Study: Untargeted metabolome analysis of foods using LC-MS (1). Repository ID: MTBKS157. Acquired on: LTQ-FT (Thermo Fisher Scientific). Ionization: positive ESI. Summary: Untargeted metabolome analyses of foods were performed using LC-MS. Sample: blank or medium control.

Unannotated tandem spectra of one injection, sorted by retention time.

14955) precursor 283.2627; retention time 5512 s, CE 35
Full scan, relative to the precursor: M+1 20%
265.262 100
247.291 82
224.864 25
169.042 11
165.153 13
163.209 14
149.089 12
136.980 8
134.995 16
129.016 9
120.904 16
108.986 15
101.043 12
95.074 15

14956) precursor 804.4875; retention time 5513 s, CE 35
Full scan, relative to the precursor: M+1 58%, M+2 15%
787.381 100
786.740 38
698.990 23
683.474 33
639.273 9
609.152 8
503.899 9
462.950 6
396.813 6
373.219 17
327.175 7
264.908 6
251.142 8
249.073 7

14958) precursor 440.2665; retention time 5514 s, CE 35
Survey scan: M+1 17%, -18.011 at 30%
423.239 16
422.410 100
421.419 34
409.266 24
404.481 28
394.215 22
384.403 11
365.866 20
353.298 25
324.065 14
269.071 10
268.218 10
172.889 18
168.928 13

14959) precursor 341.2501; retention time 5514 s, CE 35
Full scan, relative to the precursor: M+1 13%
326.241 1
325.227 100
301.214 8
273.158 1
255.167 1
249.172 6
247.140 2
243.243 1
175.047 3
169.109 2
162.830 2
123.039 3
108.995 2

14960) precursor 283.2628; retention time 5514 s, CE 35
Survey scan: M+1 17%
266.064 11
265.119 100
251.300 6
227.228 5
225.158 36
219.048 6
191.221 7
149.019 17
138.886 5
135.053 30
123.062 6
109.107 7
100.903 10
94.865 7

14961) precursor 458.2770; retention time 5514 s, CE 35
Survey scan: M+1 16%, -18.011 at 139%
441.366 18
440.269 100
439.472 63
423.105 20
422.427 19
416.444 17
409.086 13
379.199 28
373.101 45
370.947 15
320.290 18
281.227 19
274.149 12
206.958 16

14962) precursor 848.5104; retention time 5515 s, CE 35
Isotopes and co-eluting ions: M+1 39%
831.354 100
787.399 4
743.155 2
726.810 9
724.745 3
549.347 12
541.542 3
533.407 3
419.320 3
415.263 4
397.236 2
373.206 6
296.981 5
269.189 6

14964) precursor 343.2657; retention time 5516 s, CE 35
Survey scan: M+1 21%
325.372 100
311.997 3
307.301 3
301.315 14
294.296 3
249.258 10
247.201 3
175.042 3
145.026 1
137.055 7
123.085 4
111.055 2
109.009 4
105.040 1

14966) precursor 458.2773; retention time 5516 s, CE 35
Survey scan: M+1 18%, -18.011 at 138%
441.347 31
439.809 100
427.123 11
413.264 6
399.086 15
391.251 13
388.075 11
364.144 5
335.077 6
329.103 8
322.995 6
300.991 5
247.188 8
241.133 7

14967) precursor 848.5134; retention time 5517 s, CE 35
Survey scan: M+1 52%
831.396 100
830.000 6
772.521 4
746.778 5
727.380 15
725.540 7
681.166 4
547.019 7
463.239 7
461.062 3
373.255 12
311.018 4
287.356 6
281.304 4

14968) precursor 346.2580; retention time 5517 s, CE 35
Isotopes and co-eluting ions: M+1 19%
329.245 72
328.077 100
315.135 29
310.236 98
304.933 26
297.127 43
279.290 78
275.203 80
271.234 22
260.969 20
249.151 22
241.085 22
236.992 25
169.078 20

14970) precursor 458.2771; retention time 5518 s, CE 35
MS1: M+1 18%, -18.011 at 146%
441.163 44
440.151 100
435.672 14
427.160 8
422.339 18
417.181 14
409.499 27
400.335 8
389.287 27
371.309 9
369.240 9
266.834 11
207.205 12
204.928 7

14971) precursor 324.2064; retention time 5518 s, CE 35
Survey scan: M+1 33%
268.191 100

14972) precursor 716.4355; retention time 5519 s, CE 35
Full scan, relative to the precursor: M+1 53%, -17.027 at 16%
699.319 100
698.705 11
697.846 5
670.453 5
655.301 6
595.458 31
567.404 3
460.838 3
459.249 3
427.242 3
403.291 4
397.077 4
352.964 5
315.098 4

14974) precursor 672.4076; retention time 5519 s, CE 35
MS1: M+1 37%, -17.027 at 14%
657.415 1
655.274 100
654.640 7
653.516 9
637.422 3
627.464 2
567.086 1
551.457 16
550.844 8
504.841 2
485.445 1
447.267 1
419.250 2
309.000 2

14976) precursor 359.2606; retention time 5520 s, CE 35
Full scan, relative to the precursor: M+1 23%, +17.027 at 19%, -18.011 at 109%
341.225 100
323.354 4
315.251 3
285.154 1
265.245 8
251.226 35
225.219 1
210.970 1
187.007 3
134.959 2

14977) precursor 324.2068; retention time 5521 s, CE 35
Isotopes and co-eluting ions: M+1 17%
282.495 1
268.201 100
212.064 2

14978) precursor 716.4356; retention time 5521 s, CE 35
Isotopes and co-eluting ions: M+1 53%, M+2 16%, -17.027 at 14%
699.367 100
681.390 3
670.310 4
656.231 3
595.211 35
551.195 2
543.618 4
505.961 5
489.122 4
447.238 3
403.244 6
399.238 3
331.317 3
309.044 3

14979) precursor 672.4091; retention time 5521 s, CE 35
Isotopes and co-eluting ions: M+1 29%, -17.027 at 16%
655.311 100
653.906 10
628.477 3
611.215 4
603.221 5
593.499 3
566.214 2
551.212 23
505.194 3
499.290 3
472.349 3
445.189 2
433.415 2
368.280 5

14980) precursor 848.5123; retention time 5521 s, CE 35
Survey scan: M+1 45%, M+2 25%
831.862 12
831.228 100
813.337 6
801.837 8
787.291 15
727.030 13
668.802 7
611.389 10
550.110 4
533.177 9
507.359 8
373.326 4
354.882 4
339.239 4

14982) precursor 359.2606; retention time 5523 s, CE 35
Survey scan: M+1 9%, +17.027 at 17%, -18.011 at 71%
341.311 100
323.285 2
315.229 2
305.286 1
265.334 16
251.204 36
247.264 5
233.112 5
191.019 3
186.987 3
159.031 2
135.029 2
132.880 2
120.906 2

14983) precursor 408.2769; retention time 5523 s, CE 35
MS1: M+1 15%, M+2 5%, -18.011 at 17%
391.385 37
373.744 38
372.201 47
366.950 92
323.167 40
320.241 62
317.736 89
313.013 100
293.121 53
286.855 81
273.143 47
265.205 68
183.058 52
173.162 53

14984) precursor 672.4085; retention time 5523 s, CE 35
655.390 100
654.573 19
653.709 13
636.171 4
610.663 3
551.414 13
539.331 3
440.373 3
418.978 4
400.966 4
356.856 2
329.311 3
313.175 5
251.171 2

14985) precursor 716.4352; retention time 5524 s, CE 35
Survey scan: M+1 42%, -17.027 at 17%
699.338 100
682.667 2
669.358 3
639.196 2
595.400 11
582.377 3
463.057 3
429.420 3
416.930 4
373.336 5
337.359 3
329.159 2
253.104 2
225.023 2

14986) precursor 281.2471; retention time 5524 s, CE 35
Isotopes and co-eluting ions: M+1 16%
264.815 12
263.193 87
245.222 100
221.082 11
205.094 16
189.206 13
183.032 17
168.890 20
161.122 6
155.079 12
149.045 10
139.051 9
136.946 6
94.958 9

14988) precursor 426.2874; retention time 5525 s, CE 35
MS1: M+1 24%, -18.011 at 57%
409.268 38
408.153 100
402.993 7
398.355 22
395.262 11
391.105 18
366.284 6
339.388 17
336.369 13
328.199 8
282.803 7
281.109 12
266.157 11
185.140 7

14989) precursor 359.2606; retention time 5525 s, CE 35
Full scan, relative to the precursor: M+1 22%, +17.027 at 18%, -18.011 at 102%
341.268 100
323.102 3
317.911 1
315.719 3
314.887 1
253.001 1
251.236 38
247.312 7
233.255 2
187.032 3
159.127 2
148.921 1
134.887 2
121.137 1

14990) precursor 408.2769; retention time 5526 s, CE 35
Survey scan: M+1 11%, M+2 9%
404.960 10
391.159 55
390.280 100
388.287 17
381.267 9
372.289 32
318.849 32
302.232 10
287.162 13
267.213 22
260.981 10
223.066 10
209.128 11
201.146 15

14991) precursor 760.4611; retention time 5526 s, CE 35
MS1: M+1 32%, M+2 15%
757.426 4
743.435 100
742.175 8
714.268 3
699.282 9
639.291 17
637.502 3
611.255 3
561.737 5
505.029 4
417.235 6
373.799 3
373.109 8
221.245 3

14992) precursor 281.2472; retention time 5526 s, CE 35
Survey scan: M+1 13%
263.148 100
245.281 86
239.273 34
223.118 8
205.098 11
193.179 6
189.208 5
183.067 16
165.110 5
163.009 5
160.962 5
139.134 6
135.106 7
94.859 5

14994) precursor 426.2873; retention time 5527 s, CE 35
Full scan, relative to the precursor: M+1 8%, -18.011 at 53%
412.070 14
408.330 100
396.228 9
385.069 13
381.093 9
372.864 7
368.135 7
364.133 7
336.293 42
326.109 6
297.332 7
295.105 7
263.217 12
260.114 7

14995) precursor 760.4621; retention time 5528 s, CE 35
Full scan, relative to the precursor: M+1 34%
743.288 100
723.656 5
639.351 19
611.557 4
486.572 3
479.138 3
445.305 6
419.116 6
401.138 3
373.038 8
357.422 6
352.928 5
314.964 2
225.031 4

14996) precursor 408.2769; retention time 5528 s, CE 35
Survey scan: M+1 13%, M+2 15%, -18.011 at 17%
392.289 50
391.120 77
390.319 100
362.380 38
323.140 53
318.860 46
309.262 98
286.691 46
265.261 75
251.248 80
201.106 45
161.169 50
140.970 39
131.012 74

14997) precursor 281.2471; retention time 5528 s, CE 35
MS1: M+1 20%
272.198 3
263.265 90
252.803 5
250.107 10
245.231 100
239.276 54
225.273 6
205.086 10
197.008 6
182.927 11
137.093 4
121.114 5
109.026 7
95.118 10

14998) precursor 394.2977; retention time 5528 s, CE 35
378.816 36
377.287 76
376.368 100
358.890 63
353.062 24
349.380 15
348.246 28
346.963 16
345.054 47
341.268 20
283.922 25
264.322 16
193.209 22
116.922 32

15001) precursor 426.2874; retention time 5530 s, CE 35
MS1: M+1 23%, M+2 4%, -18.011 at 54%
408.093 100
391.026 15
385.008 10
378.088 6
355.354 8
334.192 8
319.119 7
311.171 7
295.068 7
281.117 24
267.228 7
201.895 6
201.104 8
157.074 6

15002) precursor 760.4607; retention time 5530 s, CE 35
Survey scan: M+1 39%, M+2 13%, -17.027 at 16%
743.365 100
742.371 10
699.363 5
696.250 2
688.060 4
655.555 5
639.329 16
593.456 3
551.093 3
417.086 3
373.401 6
362.314 2
353.336 2
283.329 2

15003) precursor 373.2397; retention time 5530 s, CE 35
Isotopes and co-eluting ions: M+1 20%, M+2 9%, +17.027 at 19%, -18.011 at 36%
357.302 7
356.147 9
355.134 100
337.295 13
303.363 4
279.290 31
273.292 12
271.066 8
269.333 5
265.229 7
235.077 5
231.015 5
133.139 7
119.029 9

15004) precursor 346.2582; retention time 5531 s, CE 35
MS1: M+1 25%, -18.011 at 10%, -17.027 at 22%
327.759 40
311.087 35
310.272 100
297.217 33
251.102 37
247.061 34
221.061 25
213.038 35
207.207 21
168.895 51
154.963 34
134.954 42
129.009 23
108.994 31

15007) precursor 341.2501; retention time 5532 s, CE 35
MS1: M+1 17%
323.288 100
305.317 6
295.205 2
277.194 5
259.238 2
247.234 2
223.211 2
211.145 4
197.030 2
187.024 3
172.993 4
143.110 4
135.042 2
120.998 2

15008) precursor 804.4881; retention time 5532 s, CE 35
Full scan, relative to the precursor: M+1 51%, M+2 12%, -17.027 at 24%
787.531 100
786.909 37
700.273 7
699.484 11
683.398 26
655.368 11
523.248 9
441.066 7
373.239 18
357.347 6
355.778 5
353.185 7
339.413 7
265.224 7

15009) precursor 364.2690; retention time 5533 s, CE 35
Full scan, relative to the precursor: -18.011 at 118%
354.827 13
347.019 45
345.901 100
336.000 23
333.205 57
329.204 52
323.150 20
251.135 27
219.275 15
185.166 62
165.162 46
158.853 13
154.189 16
133.066 17

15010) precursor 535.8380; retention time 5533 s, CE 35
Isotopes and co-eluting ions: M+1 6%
519.658 50
518.471 67
517.374 88
504.016 100
503.089 35
491.422 40
458.194 34
398.924 43
353.255 28
350.283 25
347.093 36
311.337 31
309.198 32
249.312 31

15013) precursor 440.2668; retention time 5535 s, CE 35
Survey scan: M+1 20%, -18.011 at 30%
423.182 13
422.227 100
415.082 10
404.011 10
396.046 7
394.225 13
389.235 7
386.959 25
375.670 8
353.081 19
339.268 8
281.050 23
203.026 8
161.188 10

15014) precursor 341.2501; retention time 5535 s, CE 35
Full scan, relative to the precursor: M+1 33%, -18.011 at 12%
323.397 100
313.160 3
305.334 2
295.149 3
247.154 5
211.029 2
196.936 2
188.990 1
187.169 3
183.058 2
173.004 5
158.984 1
157.060 1
143.018 3

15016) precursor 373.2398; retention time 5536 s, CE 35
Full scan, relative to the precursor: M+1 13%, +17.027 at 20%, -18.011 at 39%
357.249 5
356.116 9
355.279 100
338.304 8
337.359 9
331.855 5
331.208 5
314.066 5
285.151 8
281.276 17
279.203 25
268.162 5
243.216 5
216.899 8

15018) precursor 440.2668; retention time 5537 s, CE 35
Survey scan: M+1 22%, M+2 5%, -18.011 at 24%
434.976 9
422.130 100
405.204 9
404.401 20
395.923 17
387.025 28
378.893 11
357.363 18
352.922 10
342.940 9
339.132 25
277.186 13
265.331 8
147.001 8

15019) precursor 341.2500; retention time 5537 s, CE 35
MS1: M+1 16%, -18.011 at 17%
323.358 100
313.349 3
305.114 3
299.375 2
295.077 5
271.318 2
247.244 7
210.765 3
187.105 2
183.079 1
173.032 7
168.942 6
155.176 1
121.015 3

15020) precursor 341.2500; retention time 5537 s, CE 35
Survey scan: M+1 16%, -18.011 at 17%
326.283 2
325.299 100
301.359 4
296.347 1
269.178 2
255.060 2
249.294 5
246.118 1
165.040 2
150.916 1
123.065 3

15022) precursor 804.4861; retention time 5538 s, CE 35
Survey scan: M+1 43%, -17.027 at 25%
787.503 100
786.893 17
699.030 5
683.307 19
619.160 5
611.691 6
517.401 5
503.506 4
485.401 6
416.691 4
410.823 7
373.344 3
360.092 5
267.026 5

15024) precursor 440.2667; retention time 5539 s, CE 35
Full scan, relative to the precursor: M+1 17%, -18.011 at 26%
424.393 15
423.175 33
422.237 49
421.471 100
405.031 38
386.996 22
353.317 21
311.233 14
259.214 18
224.928 14
223.213 18
163.070 17
143.129 13
134.839 13

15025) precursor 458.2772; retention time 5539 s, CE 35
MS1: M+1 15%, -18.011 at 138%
441.270 15
440.242 100
439.519 45
416.838 16
412.205 15
408.951 15
405.254 23
389.292 17
364.211 25
349.065 14
323.368 13
289.220 20
247.296 17
217.100 11

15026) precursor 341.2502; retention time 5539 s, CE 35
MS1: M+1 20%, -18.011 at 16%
334.280 2
326.336 2
325.284 100
316.234 3
307.133 6
299.351 4
297.859 2
294.155 2
282.277 1
265.846 2
175.188 3
160.822 1
160.023 2
123.031 5

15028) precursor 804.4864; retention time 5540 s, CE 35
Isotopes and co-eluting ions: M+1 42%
787.385 100
786.091 5
683.417 29
664.094 4
639.248 6
594.975 9
551.512 6
549.230 4
533.140 4
441.325 9
430.312 4
417.179 9
366.673 4
264.864 5

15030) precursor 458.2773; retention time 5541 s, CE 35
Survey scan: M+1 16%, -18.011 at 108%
449.737 24
440.352 100
439.060 21
426.106 24
412.194 15
411.229 28
409.225 12
398.134 27
384.418 34
371.267 29
300.283 61
281.188 21
222.889 32
137.073 12

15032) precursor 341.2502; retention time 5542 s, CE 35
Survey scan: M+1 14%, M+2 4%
326.237 1
325.288 100
316.232 1
301.057 4
294.249 3
268.706 2
249.300 12
229.113 2
214.964 1
208.001 2
136.895 3
125.071 2
123.160 2
109.149 3

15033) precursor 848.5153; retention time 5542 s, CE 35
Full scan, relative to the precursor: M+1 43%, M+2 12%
831.166 100
813.485 7
787.568 6
783.653 15
699.275 14
636.975 4
577.262 10
551.313 5
529.361 10
477.218 5
441.252 16
417.159 8
373.154 23
313.374 7

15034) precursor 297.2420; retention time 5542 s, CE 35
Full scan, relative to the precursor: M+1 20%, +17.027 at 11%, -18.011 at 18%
282.193 2
281.217 14
280.150 100
262.131 4
256.000 2
240.225 10
239.224 4
238.224 5
220.096 6
198.195 3
184.164 4
169.147 4
154.123 5
141.989 2

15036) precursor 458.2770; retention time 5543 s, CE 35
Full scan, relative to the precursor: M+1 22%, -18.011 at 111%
455.346 13
441.330 32
440.213 100
439.379 15
414.165 9
412.175 21
407.823 8
404.911 7
400.118 6
397.073 6
335.130 9
248.913 8
221.029 8
205.078 6

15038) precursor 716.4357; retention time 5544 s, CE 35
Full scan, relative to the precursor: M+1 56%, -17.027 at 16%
699.211 100
697.968 4
680.942 2
656.606 2
611.973 3
595.760 2
595.105 15
507.519 4
466.677 3
429.190 2
419.175 2
373.183 4
323.881 3
265.217 2

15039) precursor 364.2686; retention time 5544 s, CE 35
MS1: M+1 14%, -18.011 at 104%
348.153 23
346.971 100
345.683 17
332.887 17
331.717 19
328.968 40
319.774 37
318.028 27
304.155 16
303.278 15
269.245 37
261.046 20
200.941 18
118.941 21

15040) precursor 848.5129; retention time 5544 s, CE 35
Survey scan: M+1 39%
831.308 100
807.540 7
743.320 12
742.537 14
727.521 5
719.208 5
631.314 4
567.260 7
551.382 7
535.598 5
504.762 4
417.338 5
414.959 5
373.239 11

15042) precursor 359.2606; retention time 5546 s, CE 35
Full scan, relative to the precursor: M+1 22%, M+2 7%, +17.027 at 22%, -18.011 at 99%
350.664 1
341.273 100
323.313 7
315.366 2
265.176 12
251.275 26
232.972 3
191.212 1
187.033 3
176.958 2
139.185 1
135.007 1
132.951 2
124.853 1

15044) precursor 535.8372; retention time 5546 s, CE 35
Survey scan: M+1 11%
517.407 100
507.672 37
504.949 9
500.753 30
499.995 89
498.119 16
482.048 16
473.492 7
455.121 89
307.155 15
286.770 11
284.326 17
254.801 44
193.204 24

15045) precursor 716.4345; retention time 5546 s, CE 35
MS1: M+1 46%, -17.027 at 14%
699.298 100
698.057 10
692.676 3
675.354 6
655.325 5
618.633 4
595.220 6
565.035 4
499.393 4
493.561 3
416.652 3
373.199 6
326.946 4
309.349 4

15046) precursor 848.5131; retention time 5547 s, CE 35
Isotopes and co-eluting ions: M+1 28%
836.599 10
831.503 100
830.801 40
813.567 7
811.221 7
748.451 9
627.538 8
548.971 8
534.316 8
445.063 14
397.478 6
373.219 33
357.234 8
311.148 13

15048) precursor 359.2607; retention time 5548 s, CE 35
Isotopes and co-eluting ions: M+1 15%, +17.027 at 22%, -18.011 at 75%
351.062 1
342.264 1
341.331 100
328.200 2
323.144 2
315.248 1
300.289 2
265.278 8
251.274 38
247.205 5
233.098 3
187.171 2
163.142 2
135.090 2

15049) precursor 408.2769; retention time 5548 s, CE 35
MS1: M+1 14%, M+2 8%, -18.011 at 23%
391.135 22
390.231 100
373.202 13
372.328 23
359.094 43
341.329 15
336.242 13
323.313 10
318.864 8
315.736 11
304.242 7
286.929 29
265.267 9
169.110 9

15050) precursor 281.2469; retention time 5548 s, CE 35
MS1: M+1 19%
263.224 100
253.316 6
239.293 34
223.191 10
205.146 19
183.074 15
168.858 11
163.102 5
149.167 6
139.071 7
135.072 8
132.951 5
119.129 6
104.933 7

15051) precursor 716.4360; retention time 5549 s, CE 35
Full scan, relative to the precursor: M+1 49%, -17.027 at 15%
702.075 2
699.229 100
698.056 6
686.623 3
669.823 4
637.310 2
611.341 2
595.431 9
507.475 2
417.056 3
373.403 7
371.960 2
309.101 4
267.260 3

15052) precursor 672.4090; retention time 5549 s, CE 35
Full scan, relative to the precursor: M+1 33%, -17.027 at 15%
655.764 2
655.155 100
653.597 6
636.901 2
626.010 3
572.362 3
567.175 3
551.335 6
507.195 3
448.464 5
405.189 2
339.275 4
269.176 2
224.893 3

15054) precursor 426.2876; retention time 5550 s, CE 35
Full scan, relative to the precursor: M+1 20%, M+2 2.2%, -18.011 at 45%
408.380 100
390.454 12
385.200 17
340.182 13
332.301 9
324.006 10
304.937 20
304.261 20
301.002 16
296.364 10
273.271 9
270.826 11
263.287 7
183.156 6

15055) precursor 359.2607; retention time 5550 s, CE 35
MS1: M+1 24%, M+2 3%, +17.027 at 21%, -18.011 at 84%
342.281 2
341.265 100
315.180 2
265.224 8
251.219 32
247.236 7
219.150 2
204.915 1
187.146 2
150.949 1
149.195 1
133.084 1

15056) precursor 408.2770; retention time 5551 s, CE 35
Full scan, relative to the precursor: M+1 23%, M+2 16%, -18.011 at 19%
391.415 31
390.796 27
390.088 100
379.260 13
373.079 24
337.243 23
323.306 13
319.989 8
286.843 53
267.261 27
257.199 24
224.071 19
197.053 8
159.033 20

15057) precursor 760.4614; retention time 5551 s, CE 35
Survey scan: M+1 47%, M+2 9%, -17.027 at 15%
743.230 100
741.502 4
725.382 5
699.191 3
655.561 4
639.332 16
504.801 3
481.374 5
401.032 4
400.394 3
372.892 4
313.241 5
309.162 4
283.304 3

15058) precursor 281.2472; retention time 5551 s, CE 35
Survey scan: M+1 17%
265.311 4
263.179 69
245.237 100
239.135 25
225.001 6
223.070 8
183.178 9
168.901 6
160.915 8
147.075 4
139.060 5
133.128 4
126.976 4
122.860 4

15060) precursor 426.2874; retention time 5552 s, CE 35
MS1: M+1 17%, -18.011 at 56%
409.239 54
408.249 100
407.385 27
390.389 82
385.003 32
359.019 19
354.234 33
339.300 23
336.300 76
332.267 34
323.397 26
319.700 30
301.297 34
194.890 66

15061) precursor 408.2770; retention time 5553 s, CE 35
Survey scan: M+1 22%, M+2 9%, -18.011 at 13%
391.330 35
387.244 19
376.768 33
358.953 100
341.298 38
301.171 30
286.897 47
281.115 21
273.105 19
264.967 21
255.264 19
228.135 18
209.131 21
183.005 41

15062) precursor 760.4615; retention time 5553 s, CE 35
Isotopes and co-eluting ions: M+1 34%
743.349 100
741.702 3
725.497 4
699.252 5
663.067 3
639.192 16
593.139 7
461.162 3
429.463 3
415.943 3
330.086 3
313.286 3
225.220 10
222.223 3

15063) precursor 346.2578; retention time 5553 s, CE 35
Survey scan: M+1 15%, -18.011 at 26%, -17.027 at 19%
329.125 43
328.068 100
315.378 21
310.088 33
297.206 20
293.267 65
279.226 26
275.302 28
261.312 28
253.214 36
251.303 20
167.083 21
151.020 29
135.149 23

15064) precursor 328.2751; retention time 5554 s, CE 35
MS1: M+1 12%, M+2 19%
328.278 4
311.305 10
310.345 100
297.271 24
282.795 2
282.191 4
279.243 13
250.182 6
231.998 4
214.216 3
192.825 3
142.981 3
129.063 3
94.935 2

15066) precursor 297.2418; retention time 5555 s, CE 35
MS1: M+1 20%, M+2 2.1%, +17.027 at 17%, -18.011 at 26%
279.217 100
261.226 3
255.163 2
251.212 2
243.103 2
239.152 12
237.242 3
223.157 2
221.268 3
197.175 6
168.965 2
153.100 3
139.058 4
122.973 2

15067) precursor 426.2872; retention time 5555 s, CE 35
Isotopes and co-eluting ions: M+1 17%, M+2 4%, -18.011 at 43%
409.445 10
408.261 100
403.900 8
391.676 9
339.159 6
334.397 7
332.197 11
281.271 7
267.283 7
245.256 13
221.235 5
170.199 10
167.137 8
147.063 6

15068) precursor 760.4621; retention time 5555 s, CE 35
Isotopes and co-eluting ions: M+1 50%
743.289 100
729.447 6
711.181 3
699.375 4
661.644 3
639.404 28
572.967 3
373.312 6
353.368 4
309.145 3
295.162 6
251.254 8
249.020 5
225.284 3

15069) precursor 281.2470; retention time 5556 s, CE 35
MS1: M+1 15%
263.234 100
239.134 45
223.154 10
219.235 9
217.204 6
205.215 19
182.779 12
175.198 8
168.974 9
163.149 12
138.998 9
133.051 7
119.140 7
95.041 7

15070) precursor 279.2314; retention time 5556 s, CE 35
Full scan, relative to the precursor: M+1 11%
261.193 100
243.234 20
237.009 14
235.197 4
233.238 8
221.201 72
219.251 6
166.971 6
163.001 7
155.073 20
153.188 4
149.027 6
134.979 6
94.982 12

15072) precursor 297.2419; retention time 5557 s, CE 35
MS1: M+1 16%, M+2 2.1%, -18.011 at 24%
279.225 100
261.205 3
253.229 2
239.106 12
237.267 4
227.023 2
221.132 5
213.030 2
211.119 2
197.072 5
183.072 2
154.818 2
153.028 3
138.995 2

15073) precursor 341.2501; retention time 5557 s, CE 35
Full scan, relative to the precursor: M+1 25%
323.288 100
313.233 3
305.219 2
295.292 4
247.133 3
211.090 2
187.161 3
172.977 7
169.104 3
159.060 3
142.994 3
135.024 4
120.927 2
108.898 2

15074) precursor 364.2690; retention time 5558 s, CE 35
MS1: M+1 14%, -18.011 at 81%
355.968 10
348.043 5
347.166 52
346.183 100
332.834 27
328.943 7
323.040 11
320.943 6
304.353 14
297.121 18
257.025 12
255.221 7
195.070 7
147.175 8

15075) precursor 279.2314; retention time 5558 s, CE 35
261.317 100
260.714 7
243.230 18
237.194 14
235.255 11
221.149 85
203.257 9
169.036 11
155.031 24
148.876 9
147.116 7
135.100 11
108.909 10
94.916 18

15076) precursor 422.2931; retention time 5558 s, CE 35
413.443 11
405.062 12
404.319 100
394.088 17
387.107 22
373.342 12
355.358 24
313.368 12
275.265 22
271.241 23
265.142 45
231.102 16
159.026 18
148.980 34
